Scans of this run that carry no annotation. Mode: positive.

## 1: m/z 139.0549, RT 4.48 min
tall, 50-100%: 121.0420 93.0496 56.9660
medium, 15-50%: 95.0599 68.0506 66.0347
short, 0-15%: 139.0565 97.0419 94.0377 81.0486 41.0395

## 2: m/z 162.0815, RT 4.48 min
tall, 50-100%: 84.0479
medium, 15-50%: 56.0511
short, 0-15%: 118.0870 116.0752 93.0482 41.0404

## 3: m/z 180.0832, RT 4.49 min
tall, 50-100%: 84.0453 56.9670
medium, 15-50%: 138.0721 96.0586 45.0351
short, 0-15%: 118.0717 116.0737 97.0668 94.0432 92.8666 91.0017 82.0538 57.0742 56.0553

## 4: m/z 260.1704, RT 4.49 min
tall, 50-100%: 98.9785
short, 0-15%: 86.0972 84.0453

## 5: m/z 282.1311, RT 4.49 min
tall, 50-100%: 150.0819 98.9771
medium, 15-50%: 240.9937
short, 0-15%: 270.0608 199.9882 198.9799 185.0752 180.9761 178.0444 176.0063 152.0615 124.0117 86.1037

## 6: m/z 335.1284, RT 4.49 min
tall, 50-100%: 289.1134 204.0410
medium, 15-50%: 176.0435 160.0453 147.0176 128.0537
short, 0-15%: 243.1036 186.0305 174.0633 114.0461 100.0468 98.9785 91.0607 67.9834

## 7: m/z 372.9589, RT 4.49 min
tall, 50-100%: 332.0285 256.9803 214.9656 98.9771
medium, 15-50%: 314.0184 313.0703 312.9410 274.9675 270.0585 244.0226 226.0187 218.9608 154.9431 70.0758

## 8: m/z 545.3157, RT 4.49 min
tall, 50-100%: 258.1193
medium, 15-50%: 504.1881 504.0146 428.2291 410.2256 357.1896 346.0140 330.9538 329.1972 315.1775 270.1231 240.1131 214.9656
short, 0-15%: 129.1086

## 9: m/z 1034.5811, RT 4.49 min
tall, 50-100%: 1034.5892
short, 0-15%: 1004.2171 546.3021 545.2054 527.9717 504.1786 348.1400 329.1819 308.1735 300.1856 297.3726 240.1022 131.0658 45.0106

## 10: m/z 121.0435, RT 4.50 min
tall, 50-100%: 104.0601 92.0665 78.0455
medium, 15-50%: 105.0891 103.0576 93.0495 82.0397 81.0486 77.0455 54.0450 53.0280 46.0289 45.9136 43.0542

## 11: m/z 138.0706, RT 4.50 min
tall, 50-100%: 96.0586 94.0690
medium, 15-50%: 104.0601 92.0517 78.0368 69.0454 53.9097 52.9953 51.0180 49.0567 47.9663 45.9060 45.0332 42.9574

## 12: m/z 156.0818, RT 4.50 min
tall, 50-100%: 110.0755 93.0468 83.0650
medium, 15-50%: 118.0732 96.0627 91.0513 82.0550 78.9869 72.9360 70.9585 60.9724 56.9680
short, 0-15%: 43.0201 41.0413

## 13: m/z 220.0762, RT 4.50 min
tall, 50-100%: 177.1472 157.0810 124.0789 98.9771 90.0576 85.0311
medium, 15-50%: 99.9835 89.0402 87.0412 86.1023 72.9601 72.0482 69.0711 56.9691

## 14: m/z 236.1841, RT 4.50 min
tall, 50-100%: 124.0617 120.0837 72.0804
medium, 15-50%: 159.0564 154.0765 108.0472 101.0671 99.9793 98.9533 86.1010 69.0676 67.9984 67.0423 41.9347

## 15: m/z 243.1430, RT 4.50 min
tall, 50-100%: 98.9771
medium, 15-50%: 100.9823 71.9540 54.9861
short, 0-15%: 143.1664 142.0537 112.0587 108.1100 99.9849 86.1101 83.9731 83.0676 73.0645 54.0233

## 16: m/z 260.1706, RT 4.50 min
tall, 50-100%: 98.9771
short, 0-15%: 242.1599 132.1055 130.0524 86.0984 84.0452 83.0638

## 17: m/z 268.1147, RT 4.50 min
tall, 50-100%: 136.0664
medium, 15-50%: 98.9771
short, 0-15%: 223.9884 86.1036 85.0311 73.0273 59.0542 57.0349 43.0182

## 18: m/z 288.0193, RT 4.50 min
tall, 50-100%: 98.9785
medium, 15-50%: 230.0763 170.0537 153.0264
short, 0-15%: 212.0638 188.0137 136.0746 124.0491 116.0024 93.0549 86.0997 84.9586 71.9492 56.9627

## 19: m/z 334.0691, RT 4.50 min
tall, 50-100%: 176.0714
medium, 15-50%: 202.9643 183.7944 158.9253 152.9691 151.9643 150.0629 147.8725 147.0806 130.0556 124.9869 124.8346 104.0544 70.0663

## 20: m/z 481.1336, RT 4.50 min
tall, 50-100%: 481.1311 399.1234 256.9734
medium, 15-50%: 398.9690 394.8700 328.0556 323.1385 176.0714
short, 0-15%: 338.9862 305.1315 258.3020 252.0678 236.9569 204.0429

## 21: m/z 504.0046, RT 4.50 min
tall, 50-100%: 362.0344 346.0137
medium, 15-50%: 481.1465 364.0078 312.9333 298.9133 295.7871 270.9806 256.9711 234.8007 203.2507 169.1039 132.0829 86.9874

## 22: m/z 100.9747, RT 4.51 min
tall, 50-100%: 56.9851
medium, 15-50%: 73.9502 61.0054 59.9943 58.9657 56.0522 55.0810 54.0347 49.0253 47.9051 46.0690 43.9878 43.0395 42.0367

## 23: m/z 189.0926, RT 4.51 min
tall, 50-100%: 86.0998
medium, 15-50%: 134.0641 106.9675 84.0865 70.0652 69.0700 62.9783
short, 0-15%: 116.0585 101.0770 98.0621 89.8964 72.0829 60.0585 43.0542

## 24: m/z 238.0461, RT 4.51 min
tall, 50-100%: 174.0837 152.9362 126.0293 110.0314 89.0403 56.9660 56.0500
medium, 15-50%: 132.8302 122.0693 104.0545 103.0306 86.1011 74.0288 59.0521

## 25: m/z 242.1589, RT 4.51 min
tall, 50-100%: 98.9786
medium, 15-50%: 99.9794
short, 0-15%: 141.0406 83.0638

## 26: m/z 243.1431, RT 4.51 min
tall, 50-100%: 98.9744
medium, 15-50%: 112.0067 102.9707 100.9796 99.9794 97.9953 84.0453
short, 0-15%: 156.0103 142.0321 128.0601 124.9839 97.0322 86.1024 54.9862

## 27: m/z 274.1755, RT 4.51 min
tall, 50-100%: 214.0970 168.0913 126.9904 86.0985 71.0497
medium, 15-50%: 179.0679 173.0746 153.0805 142.0656 124.0539 100.0229 98.9814 85.0312 82.9985

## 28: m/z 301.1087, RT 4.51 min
tall, 50-100%: 170.0539
medium, 15-50%: 153.0266 140.0426 123.0589 98.9744 56.9681
short, 0-15%: 283.1490 188.0640 152.0424 142.0572 130.9452 124.0461 86.0959 65.9639

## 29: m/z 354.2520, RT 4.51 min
tall, 50-100%: 354.2501
medium, 15-50%: 328.0406 313.0877 272.0182 256.9759 204.0431 199.9862 198.9799 170.0594 156.0823 110.0726 98.9799 83.9770 72.0805

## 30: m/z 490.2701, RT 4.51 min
tall, 50-100%: 330.1694 215.1078 143.0892 72.0829
medium, 15-50%: 472.2547 249.1136 231.1073 214.1690 197.1405 187.1170 134.0836 115.0901 109.0077 70.0664

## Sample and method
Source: Homo sapiens
Instrument: ABI Sciex 6600 TripleTOF
Run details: material: breast cancer cells; genotype: YEATS4 knockdown; strain: MCF-7; sample source: MCF-7 cell; chromatography: Reversed phase; ACQUITY UPLC BEH Amide (100 x 2.1mm,1.7um)
Study: Untargeted metabolomic profile in control and YEATS4 knockdown MCF-7 cells
